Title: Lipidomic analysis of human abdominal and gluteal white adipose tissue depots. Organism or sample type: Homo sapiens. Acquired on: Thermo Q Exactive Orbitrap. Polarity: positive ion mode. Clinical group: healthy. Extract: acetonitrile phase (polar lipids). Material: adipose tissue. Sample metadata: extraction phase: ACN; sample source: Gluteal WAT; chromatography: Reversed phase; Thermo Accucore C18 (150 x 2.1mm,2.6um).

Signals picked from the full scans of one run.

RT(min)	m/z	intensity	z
20.15	891.7431	1.0e5	-
20.15	294.2411	6.1e4	-
20.15	855.6863	5.9e4	-
20.24	561.1108	6.8e4	-
20.28	813.6953	4.1e5	-
20.28	860.7717	3.2e5	1
20.28	865.7269	2.6e5	1
20.28	732.6008	2.3e5	1
20.28	629.0987	5.1e4	-
20.28	786.6015	4.4e4	-
20.33	737.5560	4.5e5	1
20.33	400.8284	5.2e4	-
20.33	255.1961	5.0e4	-
20.33	426.2187	4.9e4	-
20.33	528.9134	4.6e4	-
20.42	924.8034	2.6e5	1
20.42	929.7588	2.5e5	1
20.42	497.8320	5.2e4	-
20.42	551.5042	4.7e4	-
20.42	584.5258	4.3e4	-
20.46	396.9076	5.2e4	-
20.46	698.5935	4.9e4	-
20.51	782.7245	3.6e5	1
20.51	898.7883	3.0e5	1
20.51	903.7433	2.2e5	-
20.51	788.6829	1.7e5	-
20.51	829.6698	6.6e4	-
20.55	808.7402	4.8e5	1
20.55	814.6989	2.2e5	-
20.55	593.4433	6.1e4	-
20.55	251.1638	5.3e4	-
20.64	787.8428	1.0e5	-
20.64	893.8002	6.7e4	-
20.64	353.2689	5.8e4	-
20.64	688.5222	5.6e4	-
20.64	432.9192	5.4e4	-
20.64	358.8546	5.0e4	-
20.68	928.8338	3.1e5	1
20.68	450.3586	5.6e4	-
20.73	370.2956	5.3e4	-
